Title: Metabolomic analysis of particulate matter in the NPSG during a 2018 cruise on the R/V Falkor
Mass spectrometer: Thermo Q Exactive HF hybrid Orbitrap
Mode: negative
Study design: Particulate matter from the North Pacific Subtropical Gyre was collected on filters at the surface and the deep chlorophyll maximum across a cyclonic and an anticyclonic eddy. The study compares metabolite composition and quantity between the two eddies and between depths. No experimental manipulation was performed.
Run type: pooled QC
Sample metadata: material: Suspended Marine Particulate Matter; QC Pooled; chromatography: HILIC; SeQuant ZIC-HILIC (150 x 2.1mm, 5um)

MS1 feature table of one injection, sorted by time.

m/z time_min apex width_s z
60.978 19.56 1.2e5 15 -
199.062 19.56 1.1e5 16 -
138.019 19.57 1.0e5 5 -
112.039 19.57 9.7e4 17 -
60.870 19.59 5.6e5 8 -
227.438 19.59 2.0e5 16 -
60.974 19.59 1.7e5 30 -
61.009 19.59 1.6e5 26 -
105.959 19.59 1.1e5 10 -
115.014 19.59 8.6e4 10 -
256.947 19.60 1.1e5 27 -
157.086 19.60 9.8e4 33 -
243.124 19.60 9.7e4 7 -
192.972 19.62 1.2e5 13 -
185.082 19.63 1.9e5 26 -
135.030 19.63 1.9e5 6 -
162.078 19.63 1.8e5 6 -
67.029 19.63 1.6e5 19 -
84.019 19.63 1.6e5 9 -
193.073 19.63 1.5e5 14 -
232.084 19.63 1.3e5 15 -
104.024 19.63 1.0e5 9 -
61.004 19.65 1.5e5 26 -
101.023 19.66 2.2e5 14 -
213.089 19.66 9.7e4 7 -
61.027 19.68 2.5e5 51 -
61.010 19.68 1.5e5 29 -
60.980 19.68 1.4e5 10 -
60.016 19.68 1.3e5 10 -
280.906 19.71 9.4e4 7 -
134.960 19.71 9.1e4 11 -
222.915 19.71 9.1e4 20 -
173.977 19.71 7.8e4 13 -
190.073 19.73 2.3e5 37 -
216.089 19.73 2.3e5 36 -
179.057 19.73 1.7e5 9 -
96.911 19.73 1.7e5 15 -
138.030 19.73 1.6e5 21 -
176.046 19.73 1.2e5 9 -
120.019 19.73 1.2e5 9 -
84.990 19.73 1.2e5 21 -
277.130 19.74 6.7e4 6 -
61.115 19.76 6.2e5 43 -
117.018 19.77 1.4e5 44 -
171.139 19.77 1.2e5 23 -
183.067 19.77 1.0e5 18 -
60.870 19.79 6.0e5 15 -
98.966 19.80 1.8e5 8 -
90.009 19.82 4.4e5 6 -
89.013 19.82 1.9e5 30 -
156.000 19.82 9.6e4 11 -
158.046 19.82 9.1e4 10 -
61.009 19.85 1.5e5 13 -
117.055 19.85 1.0e5 5 -
94.040 19.85 7.5e4 8 -
144.056 19.86 3.0e5 6 -
174.067 19.86 2.2e5 11 -
184.062 19.86 1.7e5 22 -
120.019 19.86 1.5e5 25 -
129.018 19.86 1.2e5 10 -
228.089 19.86 1.2e5 15 -
128.034 19.86 1.1e5 22 -
171.102 19.86 1.1e5 22 -
132.020 19.86 9.9e4 15 -
210.078 19.88 1.1e5 18 -
104.985 19.88 8.7e4 9 -
249.971 19.89 1.3e5 29 -
83.993 19.91 1.1e5 29 -
61.027 19.92 3.1e5 16 -
174.974 19.92 1.1e5 31 -
60.967 19.94 5.3e5 8 -
60.870 19.94 5.1e5 12 -
61.036 19.94 2.1e5 12 -
60.980 19.94 1.4e5 13 -
61.006 19.94 1.4e5 10 -
256.237 19.94 1.0e5 10 -
173.977 19.94 1.0e5 14 -
272.925 19.95 9.1e4 14 -
93.008 19.97 5.0e5 4 -
97.040 19.97 4.7e5 5 -
149.046 19.97 4.3e5 5 -
138.066 19.97 4.0e5 12 -
187.062 19.97 4.0e5 13 -
69.008 19.97 3.6e5 10 -
152.046 19.97 3.4e5 6 -
140.046 19.97 3.0e5 6 -
164.046 19.97 3.0e5 12 -
94.004 19.97 2.4e5 29 -
135.055 19.97 2.1e5 16 -
134.071 19.97 2.1e5 6 -
127.050 19.97 1.8e5 47 -
110.024 19.97 1.5e5 49 -
112.039 19.97 1.5e5 22 -
98.035 19.97 1.5e5 10 -
200.058 19.97 1.4e5 13 -
151.051 19.97 1.4e5 24 -
160.062 19.97 1.4e5 7 -
135.019 19.97 1.2e5 8 -
135.030 19.97 1.1e5 14 -
259.119 19.97 9.9e4 14 -
200.094 19.97 8.3e4 13 -
134.960 20.00 1.1e5 4 -
346.873 20.00 9.5e4 15 -
61.009 20.02 1.6e5 8 -
100.003 20.02 1.2e5 27 -
94.913 20.02 1.1e5 7 -
60.974 20.03 1.8e5 6 -
105.959 20.03 1.1e5 34 -
60.967 20.05 6.0e5 7 -
61.017 20.05 5.0e5 6 -
105.935 20.05 8.4e4 31 -
178.062 20.06 1.5e5 19 -
119.060 20.06 1.2e5 6 -
172.051 20.06 7.7e4 6 -
61.036 20.08 2.2e5 9 -
188.954 20.08 2.1e5 32 -
89.023 20.08 1.7e5 114 -
280.906 20.08 1.1e5 19 -
156.000 20.08 6.6e4 8 -
61.005 20.09 2.0e5 8 -
66.009 20.11 6.1e5 6 -
110.035 20.11 4.8e5 7 -
111.019 20.11 2.6e5 9 -
173.083 20.11 1.8e5 14 -
76.987 20.11 1.8e5 9 -
84.019 20.11 1.7e5 13 -
94.913 20.11 1.7e5 6 -
76.003 20.11 1.6e5 14 -
222.915 20.11 1.5e5 26 -
191.093 20.11 1.3e5 43 -
158.046 20.11 1.3e5 7 -
104.024 20.11 1.1e5 10 -
117.003 20.11 8.9e4 10 -
108.056 20.12 1.8e5 9 -
188.057 20.12 1.3e5 34 -
64.000 20.12 1.2e5 7 -
219.088 20.12 1.0e5 10 -
176.046 20.12 8.2e4 7 -
89.980 20.12 7.6e4 10 -
339.905 20.14 1.6e5 63 -
277.130 20.14 1.4e5 16 -
214.934 20.14 1.3e5 30 -
213.149 20.14 9.4e4 6 -
60.870 20.15 5.5e5 6 -
228.089 20.15 1.2e5 17 -
164.082 20.15 1.0e5 10 -
115.075 20.17 4.2e5 103 -
61.027 20.17 2.6e5 52 -
103.039 20.17 1.3e5 31 -
60.978 20.17 1.2e5 5 -
184.062 20.18 1.5e5 15 -
108.039 20.18 1.4e5 17 -
174.078 20.18 1.2e5 6 -
134.960 20.18 1.0e5 9 -
272.925 20.18 9.9e4 7 -
61.001 20.21 5.9e5 6 -
61.998 20.21 1.5e5 13 -
95.979 20.21 1.0e5 9 -
157.086 20.24 9.2e4 9 -
94.992 20.26 1.8e5 41 -
158.035 20.26 7.4e4 6 -
103.988 20.26 6.2e4 5 -
60.974 20.27 1.7e5 47 -
125.899 20.29 1.1e5 33 -
160.979 20.31 1.5e5 53 -
174.974 20.31 1.2e5 16 -
259.119 20.31 9.7e4 6 -
60.870 20.32 5.1e5 7 -
256.237 20.32 1.1e5 9 -
185.082 20.34 1.3e5 9 -
107.037 20.34 1.3e5 14 -
272.925 20.35 1.0e5 13 -
184.938 20.35 9.2e4 6 -
149.962 20.37 1.3e5 35 -
129.018 20.37 9.1e4 5 -
112.039 20.37 8.6e4 10 -
165.078 20.37 8.4e4 8 -
117.003 20.37 8.0e4 11 -
102.988 20.38 5.0e5 132 -
87.019 20.38 1.2e5 57 -
256.947 20.38 1.0e5 16 -
134.960 20.38 7.7e4 6 -
116.959 20.38 6.3e4 10 -
60.870 20.41 5.5e5 5 -
150.067 20.43 5.9e5 33 -
173.046 20.43 3.5e5 23 -
164.046 20.43 2.3e5 5 -
228.089 20.43 1.2e5 25 -
215.093 20.43 1.1e5 23 -
174.078 20.43 7.2e4 5 -
144.056 20.44 2.7e5 6 -
61.010 20.44 1.7e5 13 -
249.970 20.44 1.3e5 25 -
135.019 20.44 8.7e4 6 -
61.001 20.46 6.2e5 6 -
191.093 20.46 8.4e4 7 -
174.067 20.47 1.4e5 23 -
102.988 20.49 3.8e5 15 -
83.993 20.49 1.0e5 15 -
115.075 20.50 3.9e5 9 -
199.062 20.50 9.7e4 10 -
61.017 20.52 4.5e5 5 -
60.967 20.52 4.3e5 6 -
227.437 20.55 1.3e5 10 -
76.003 20.56 1.7e5 21 -
162.067 20.60 5.2e5 26 -
189.078 20.60 4.3e5 28 -
186.078 20.60 4.0e5 6 -
161.046 20.60 3.4e5 5 -
172.062 20.60 3.0e5 10 -
190.073 20.60 2.6e5 7 -
134.071 20.60 2.5e5 16 -
178.062 20.60 2.1e5 26 -
139.050 20.60 1.9e5 26 -
198.956 20.60 1.7e5 57 -
108.039 20.60 1.7e5 27 -
188.057 20.60 1.7e5 22 -
160.062 20.60 1.6e5 19 -
110.024 20.60 1.5e5 24 -
98.035 20.60 1.5e5 20 -
120.019 20.60 1.4e5 26 -
173.977 20.60 1.2e5 30 -
180.077 20.60 1.2e5 9 -
156.056 20.60 9.3e4 13 -
135.019 20.60 8.8e4 9 -
277.130 20.61 1.3e5 16 -
60.016 20.61 1.1e5 14 -
172.976 20.63 4.5e5 72 -
128.034 20.63 2.1e5 16 -
89.013 20.63 1.6e5 12 -
215.093 20.63 1.6e5 10 -
76.987 20.63 1.6e5 18 -
94.913 20.63 1.5e5 7 -
79.029 20.63 1.3e5 15 -
129.030 20.63 9.5e4 7 -
239.950 20.64 1.5e5 12 -
203.093 20.64 1.3e5 20 -
171.102 20.64 8.9e4 16 -
105.935 20.64 7.8e4 10 -
61.002 20.66 4.2e5 9 -
280.906 20.66 2.5e5 15 -
214.934 20.66 1.5e5 21 -
174.974 20.66 1.4e5 19 -
370.893 20.66 1.0e5 22 -
107.037 20.67 9.9e4 5 -
187.062 20.69 4.0e5 9 -
196.935 20.69 4.0e5 28 -
114.985 20.69 3.9e5 21 -
238.949 20.69 3.7e5 17 -
119.024 20.69 3.5e5 34 -
140.046 20.69 3.2e5 13 -
304.921 20.69 2.5e5 21 -
239.923 20.69 2.0e5 18 -
164.082 20.69 1.7e5 6 -
200.057 20.69 1.5e5 6 -
112.039 20.69 1.3e5 11 -
142.980 20.69 1.2e5 20 -
193.073 20.69 1.1e5 26 -
95.979 20.69 1.0e5 26 -
142.962 20.70 4.2e5 24 -
61.036 20.70 2.6e5 38 -
141.965 20.72 3.3e5 28 -
127.050 20.72 1.6e5 24 -
85.028 20.72 1.5e5 38 -
135.030 20.72 1.2e5 21 -
158.008 20.72 1.2e5 8 -
259.119 20.72 1.1e5 8 -
256.237 20.72 1.0e5 18 -
158.035 20.72 9.7e4 14 -
287.924 20.73 2.2e5 42 -
72.008 20.75 1.9e5 19 -
138.030 20.75 1.8e5 6 -
133.059 20.75 1.7e5 31 -
158.046 20.75 9.7e4 6 -
259.920 20.76 2.6e5 20 -
247.912 20.76 2.3e5 14 -
248.934 20.76 1.4e5 12 -
227.916 20.76 1.2e5 7 -
248.946 20.78 1.9e5 8 -
61.005 20.78 1.5e5 20 -
184.937 20.78 8.8e4 6 -
300.895 20.79 3.1e5 13 -
61.010 20.79 1.8e5 33 -
333.881 20.79 1.8e5 13 -
61.027 20.81 3.1e5 32 -
76.969 20.82 1.7e5 27 -
346.389 20.82 1.5e5 8 -
128.034 20.82 1.2e5 8 -
220.919 20.82 1.1e5 6 -
60.957 20.84 2.5e5 7 -
365.885 20.84 2.3e5 14 -
135.944 20.84 1.0e5 13 -
96.911 20.84 1.0e5 11 -
208.953 20.85 3.4e5 23 -
292.906 20.85 2.7e5 21 -
557.817 20.85 2.2e5 30 -
590.806 20.87 3.8e5 7 -
354.892 20.87 3.8e5 15 -
406.859 20.87 2.1e5 11 -
117.019 20.87 1.6e5 27 -
380.872 20.87 1.6e5 14 -
127.050 20.87 1.5e5 14 -
537.823 20.87 1.4e5 5 -
416.842 20.87 1.3e5 6 -
345.888 20.88 3.8e5 20 -
251.919 20.88 3.4e5 22 -
220.950 20.88 2.5e5 39 -
206.937 20.88 2.2e5 39 -
485.838 20.88 1.7e5 11 -
173.082 20.88 1.7e5 35 -
180.926 20.90 4.2e5 14 -
288.920 20.90 2.5e5 43 -
238.913 20.90 2.5e5 22 -
288.887 20.90 2.0e5 38 -
84.008 20.90 1.9e5 9 -
191.057 20.90 1.7e5 7 -
78.918 20.91 1.6e5 6 -
185.082 20.91 1.4e5 27 -
569.814 20.91 1.2e5 9 -
270.917 20.93 2.5e5 10 -
138.030 20.93 2.3e5 8 -
120.019 20.93 2.1e5 5 -
96.056 20.93 1.9e5 35 -
540.809 20.93 1.8e5 17 -
353.877 20.93 1.5e5 23 -
147.030 20.93 1.5e5 7 -
274.926 20.93 1.2e5 16 -
500.816 20.94 4.4e5 25 -
157.015 20.94 2.2e5 29 -
350.870 20.94 1.3e5 10 -
171.067 20.96 5.5e5 23 -
419.868 20.96 4.4e5 33 -
246.898 20.96 2.9e5 45 -
89.023 20.96 1.9e5 14 -
89.013 20.96 1.8e5 9 -
386.863 20.96 1.8e5 9 -
107.037 20.96 1.8e5 16 -
205.073 20.96 1.8e5 5 -
591.805 20.97 2.5e5 13 -
116.024 20.97 2.1e5 21 -
177.947 20.97 1.9e5 12 -
107.043 20.99 4.6e5 71 -
177.078 20.99 3.1e5 20 -
216.089 20.99 2.6e5 29 -
135.055 20.99 1.7e5 13 -
557.841 20.99 1.5e5 5 -
98.035 20.99 1.5e5 9 -
161.082 20.99 1.4e5 10 -
164.082 20.99 1.3e5 8 -
175.062 21.00 4.8e5 20 -
158.008 21.00 1.6e5 6 -
134.071 21.00 1.6e5 15 -
60.947 21.03 3.3e5 44 -
380.890 21.03 2.7e5 31 -
239.930 21.03 2.4e5 13 -
164.977 21.03 1.6e5 15 -
134.972 21.03 1.2e5 6 -
376.882 21.05 3.8e5 11 -
258.909 21.05 3.4e5 14 -
398.870 21.05 3.2e5 14 -
61.036 21.05 3.0e5 39 -
451.852 21.05 2.8e5 26 -
525.833 21.05 2.4e5 31 -
123.019 21.05 2.1e5 22 -
191.958 21.05 1.9e5 9 -
485.839 21.05 1.8e5 4 -
207.953 21.05 1.3e5 8 -
248.946 21.06 1.9e5 14 -
108.019 21.08 5.5e5 13 -
152.046 21.08 3.9e5 4 -
69.008 21.08 3.3e5 24 -
96.008 21.08 3.2e5 22 -
94.004 21.08 2.8e5 11 -
146.035 21.08 2.5e5 43 -
120.019 21.08 2.1e5 6 -
392.855 21.08 1.8e5 19 -
104.024 21.08 1.7e5 4 -
84.008 21.08 1.6e5 7 -
60.979 21.08 1.5e5 13 -
193.073 21.08 1.1e5 8 -
450.842 21.09 6.2e5 38 -
503.824 21.09 5.7e5 8 -
323.899 21.09 3.1e5 28 -
379.875 21.09 2.8e5 31 -
82.974 21.09 2.7e5 11 -
81.014 21.09 1.8e5 20 -
74.961 21.09 1.7e5 29 -
675.281 21.09 1.7e5 6 -
304.404 21.11 6.1e5 30 -
674.778 21.11 6.1e5 27 -
434.844 21.11 5.9e5 30 -
149.046 21.11 4.6e5 13 -
93.008 21.11 4.5e5 9 -
470.839 21.11 4.3e5 4 -
111.055 21.11 4.3e5 15 -
284.408 21.11 3.5e5 23 -
286.891 21.11 3.1e5 31 -
114.019 21.11 2.7e5 39 -
198.078 21.11 2.5e5 50 -
651.779 21.11 2.4e5 6 -
